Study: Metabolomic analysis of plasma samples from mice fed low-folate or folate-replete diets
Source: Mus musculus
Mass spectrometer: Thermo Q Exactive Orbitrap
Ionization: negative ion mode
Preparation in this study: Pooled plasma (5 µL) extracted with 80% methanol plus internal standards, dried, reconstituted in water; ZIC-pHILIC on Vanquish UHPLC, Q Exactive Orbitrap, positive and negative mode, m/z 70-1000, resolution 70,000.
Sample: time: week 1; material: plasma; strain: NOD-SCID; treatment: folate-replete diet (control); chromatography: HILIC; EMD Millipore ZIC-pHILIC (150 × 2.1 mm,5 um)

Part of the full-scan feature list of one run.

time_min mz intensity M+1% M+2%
10.49 156.944 7.0e4 - -
10.49 257.925 6.2e4 - -
10.49 134.974 5.9e4 - -
10.49 233.925 5.7e4 - -
10.49 220.808 5.1e4 - -
10.49 358.882 4.6e4 - -
10.49 217.072 3.9e4 - -
10.51 284.975 1.0e5 - -
10.51 389.986 9.7e4 - -
10.51 194.940 7.7e4 - -
10.51 292.892 7.2e4 - -
10.51 188.987 6.6e4 - -
10.51 408.993 5.5e4 - -
10.51 310.903 4.9e4 - -
10.51 234.922 4.4e4 - -
10.51 335.903 4.1e4 - -
10.51 180.959 4.1e4 - -
10.53 390.982 3.7e5 16 7
10.53 336.899 1.4e5 26 -
10.53 83.014 1.3e5 - -
10.53 174.955 1.1e5 - -
10.53 294.994 8.4e4 - -
10.53 188.940 5.1e4 - -
10.55 209.031 4.7e5 8 -
10.55 85.030 3.2e5 - -
10.55 99.009 3.2e5 - -
10.55 253.051 1.8e5 - -
10.55 442.964 1.6e5 22 -
10.55 231.052 8.6e4 - -
10.55 152.981 7.4e4 - -
10.55 122.968 6.8e4 - -
10.55 116.929 5.2e4 - -
10.55 206.047 5.2e4 - -
10.55 364.986 5.1e4 - -
10.55 130.999 5.0e4 - -
10.55 228.932 4.9e4 - -
10.55 172.026 4.6e4 - -
10.55 280.904 4.6e4 - -
10.55 77.970 4.5e4 - -
10.55 460.974 4.0e4 - -
10.57 111.009 4.3e5 - -
10.57 165.041 3.4e5 6 -
10.57 282.108 1.2e5 - -
10.57 207.831 7.9e4 - -
10.57 313.005 5.2e4 - -
10.57 94.978 4.0e4 - -
10.59 205.833 1.8e5 - -
10.59 307.152 5.5e4 - -
10.61 233.078 3.8e5 9 -
10.61 260.999 2.0e5 - -
10.61 265.006 7.8e4 - -
10.61 255.061 4.8e4 - -
10.63 229.084 3.9e4 - -
10.65 247.031 2.6e5 - -
10.65 396.958 6.9e4 - -
10.65 144.968 4.4e4 - -
10.65 151.985 4.2e4 - -
10.65 272.961 4.0e4 - -
10.67 243.024 4.7e5 - -
10.67 145.007 6.1e4 - -
10.67 269.013 4.9e4 - -
10.67 259.921 4.0e4 - -
10.67 245.020 4.0e4 - -
10.69 166.997 4.1e5 - -
10.69 140.012 3.3e5 - -
10.69 313.018 1.5e5 - -
10.69 206.989 1.3e5 - -
10.69 120.013 1.2e5 - -
10.69 343.981 8.8e4 - -
10.69 332.993 8.0e4 - -
10.69 182.971 6.9e4 - -
10.69 124.020 5.6e4 - -
10.69 244.911 4.4e4 - -
10.69 184.995 4.4e4 - -
10.69 335.001 4.3e4 - -
10.69 277.145 3.8e4 - -
10.71 150.031 4.7e5 - -
10.71 344.977 3.1e5 15 -
10.71 105.038 2.2e5 - -
10.71 422.954 8.9e4 - -
10.71 266.999 5.8e4 - -
10.71 242.913 5.5e4 - -
10.71 356.983 4.5e4 - -
10.71 308.016 4.2e4 - -
10.71 296.124 4.2e4 - -
10.71 233.948 4.2e4 - -
10.73 100.041 5.5e4 - -
10.75 274.141 3.4e5 15 -
10.75 326.966 6.9e4 - -
10.75 286.956 6.1e4 - -
10.77 260.089 2.2e5 - -
10.77 264.974 1.3e5 - -
10.77 239.035 1.3e5 - -
10.77 201.052 8.4e4 - -
10.77 196.929 5.6e4 - -
10.77 167.998 5.0e4 - -
10.77 219.063 4.6e4 - -
10.79 284.948 2.4e5 - -
10.79 312.892 2.2e5 - -
10.79 335.063 7.7e4 - -
10.79 330.903 7.6e4 - -
10.79 220.908 6.7e4 - -
10.79 136.950 5.5e4 - -
10.79 221.183 4.7e4 - -
10.79 242.992 4.0e4 - -
10.81 229.012 4.3e5 - -
10.81 252.925 2.6e5 - -
10.81 259.014 1.4e5 - -
10.81 374.848 1.0e5 - -
10.81 238.919 5.5e4 - -
10.81 294.881 5.2e4 - -
10.81 366.975 4.4e4 - -
10.81 323.063 4.4e4 - -
10.81 176.944 4.2e4 - -
10.83 296.870 2.1e5 - -
10.83 133.014 1.8e5 - -
10.83 330.954 1.2e5 - -
10.83 261.029 1.1e5 - -
10.83 326.990 9.3e4 - -
10.83 256.911 5.8e4 - -
10.83 217.120 4.0e4 - -
10.85 255.913 9.3e4 - -
10.85 307.008 8.2e4 - -
10.85 178.952 6.9e4 - -
10.85 465.306 6.9e4 - -
10.85 860.544 5.5e4 - -
10.85 256.918 4.9e4 - -
10.85 355.089 4.3e4 - -
10.85 224.024 3.9e4 - -
10.87 139.007 2.2e5 - -
10.87 103.004 1.7e5 - -
10.87 298.025 1.2e5 - -
10.87 96.960 7.3e4 - -
10.87 178.941 6.9e4 - -
10.87 398.887 5.9e4 - -
10.87 318.886 4.3e4 - -
10.87 96.995 4.0e4 - -
10.89 412.884 4.3e5 - -
10.89 259.023 4.0e5 8 -
10.89 193.036 3.6e5 9 -
10.89 333.060 3.2e5 9 -
10.89 394.847 3.1e5 - -
10.89 474.814 2.0e5 - -
10.89 163.025 1.7e5 - -
10.89 454.840 1.6e5 - -
10.89 434.865 1.6e5 - -
10.89 610.803 1.1e5 - -
10.89 357.001 1.1e5 - -
10.89 196.951 9.9e4 - -
10.89 632.785 8.6e4 - -
10.89 360.877 8.0e4 - -
10.89 237.903 6.4e4 - -
10.89 316.870 5.9e4 - -
10.89 654.766 5.4e4 - -
10.89 794.561 4.0e4 - -
10.89 113.061 3.9e4 - -
10.89 554.781 3.9e4 - -
10.90 158.926 4.9e5 - -
10.90 534.805 2.1e5 - -
10.90 412.871 1.3e5 - -
10.90 532.844 1.1e5 - -
10.90 390.901 8.9e4 - -
10.90 288.997 8.9e4 - -
10.90 221.061 8.7e4 - -
10.90 330.880 8.1e4 - -
10.90 504.012 6.1e4 - -
10.90 652.759 6.1e4 - -
10.90 856.554 5.8e4 - -
10.90 406.036 5.6e4 - -
10.90 983.534 5.2e4 53 -
10.90 574.800 4.9e4 - -
10.90 376.837 4.2e4 - -
10.90 674.742 4.0e4 - -
10.92 436.829 1.9e5 - -
10.92 232.903 8.1e4 - -
10.92 196.895 7.1e4 - -
10.92 510.861 6.5e4 - -
10.92 630.821 6.1e4 - -
10.92 556.789 4.9e4 - -
10.92 432.858 4.9e4 - -
10.92 833.523 4.4e4 - -
10.94 168.991 1.3e5 - -
10.94 467.092 7.5e4 - -
10.94 296.983 7.2e4 - -
10.94 156.937 6.2e4 - -
10.94 518.821 6.0e4 - -
10.94 238.900 5.8e4 - -
10.94 277.034 4.4e4 - -
10.94 552.803 4.3e4 - -
10.94 450.840 4.0e4 - -
10.94 538.820 3.8e4 - -
10.96 198.918 3.4e5 - -
10.96 308.058 2.6e5 - -
10.96 194.869 1.2e5 - -
10.96 237.981 9.3e4 - -
10.96 458.854 8.2e4 - -
10.96 197.013 7.0e4 - -
10.96 854.539 6.3e4 57 -
10.96 378.888 6.2e4 - -
10.96 428.858 4.7e4 - -
